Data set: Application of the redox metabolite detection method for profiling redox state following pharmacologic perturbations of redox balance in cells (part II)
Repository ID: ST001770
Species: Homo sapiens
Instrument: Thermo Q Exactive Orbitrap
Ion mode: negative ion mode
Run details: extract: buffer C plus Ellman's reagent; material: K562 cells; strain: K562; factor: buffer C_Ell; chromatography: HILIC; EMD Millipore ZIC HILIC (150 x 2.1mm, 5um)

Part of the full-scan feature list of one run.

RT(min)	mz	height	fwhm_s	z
7.85	136.033	9.0e5	7	-
7.85	366.110	8.5e5	13	-
7.85	215.033	5.6e5	15	-
7.85	161.046	5.2e5	17	-
7.85	379.070	3.9e5	21	1
7.85	353.073	3.4e5	15	1
7.85	132.030	2.3e5	17	-
7.85	217.030	1.8e5	13	-
7.85	253.093	1.3e5	14	-
7.85	295.886	1.2e5	40	-
7.85	242.052	1.1e5	11	-
7.85	72.993	1.0e5	48	-
7.85	196.029	1.0e5	20	-
7.85	283.030	1.0e5	16	-
7.85	378.073	9.9e4	20	-
7.85	394.081	9.7e4	20	1
7.85	137.987	9.1e4	17	-
7.85	207.034	7.9e4	43	-
7.85	347.110	7.3e4	12	-
7.85	263.041	6.9e4	14	-
7.85	122.976	6.5e4	22	-
7.85	365.121	6.3e4	9	-
7.85	259.046	6.0e4	17	-
7.85	308.099	6.0e4	17	1
7.85	199.991	5.9e4	22	-
7.87	370.100	3.0e5	12	-
7.88	99.009	7.5e5	9	-
7.88	143.035	4.6e5	17	-
7.88	153.017	3.5e5	17	-
7.88	382.064	2.8e5	16	1
7.88	131.035	2.1e5	20	-
7.88	122.033	2.1e5	37	-
7.88	151.997	1.5e5	20	-
7.88	200.068	1.4e5	15	-
7.88	371.084	1.4e5	15	-
7.88	460.901	1.0e5	29	1
7.88	284.039	9.8e4	13	-
7.88	125.024	9.4e4	22	-
7.88	196.075	8.9e4	11	-
7.88	303.036	7.7e4	17	-
7.88	397.080	7.2e4	21	1
7.88	277.033	6.7e4	16	-
7.88	378.086	6.6e4	16	1
7.88	92.022	6.4e4	104	-
7.88	399.101	6.0e4	11	-
7.92	135.024	2.3e5	9	-
7.92	135.035	1.7e5	13	-
7.92	403.062	1.1e5	19	-
7.92	213.002	7.7e4	41	-
7.92	386.035	7.3e4	32	-
7.92	246.000	5.9e4	14	-
7.94	315.094	8.9e5	11	1
7.96	322.083	6.5e5	12	-
7.96	290.088	6.2e5	13	1
7.96	102.056	3.9e5	13	-
7.96	345.068	3.6e5	13	1
7.96	135.025	2.4e5	13	-
7.96	135.036	2.3e5	13	-
7.96	344.103	1.4e5	9	-
7.96	357.049	1.1e5	13	1
7.96	293.050	1.1e5	15	-
7.96	84.009	1.1e5	74	-
7.96	74.991	9.3e4	115	-
7.96	258.042	9.0e4	6	-
7.96	146.082	8.8e4	13	-
7.96	324.058	8.2e4	18	-
7.96	356.066	8.1e4	9	-
7.96	165.028	7.1e4	11	-
7.96	326.073	7.1e4	12	-
7.96	395.995	6.6e4	11	-
7.96	112.012	6.2e4	93	-
7.96	200.057	6.0e4	13	-
7.96	75.045	5.8e4	30	-
7.98	243.062	1.1e5	14	-
7.99	365.993	8.7e5	25	1
7.99	111.020	7.4e5	17	-
7.99	164.039	5.9e5	13	-
7.99	309.047	3.2e5	13	-
7.99	173.082	2.5e5	13	-
7.99	458.903	2.2e5	21	-
7.99	349.014	1.2e5	12	-
7.99	171.078	7.6e4	17	-
7.99	168.013	6.6e4	41	-
7.99	380.047	6.5e4	21	-
8.03	374.013	2.6e5	38	1
8.03	343.089	1.6e5	11	-
8.03	133.014	1.4e5	24	-
8.03	152.981	1.1e5	11	-
8.05	325.041	7.2e4	15	-
8.07	245.114	2.1e5	12	1
8.07	303.059	1.8e5	11	1
8.07	201.052	1.4e5	13	-
8.07	145.051	6.5e4	46	-
8.07	341.038	6.5e4	9	-
8.10	357.033	2.2e5	9	1
8.10	90.971	1.8e5	115	-
8.10	455.081	1.7e5	10	-
8.10	337.042	1.5e5	18	1
8.10	168.018	1.2e5	13	-
8.10	350.078	1.1e5	7	-
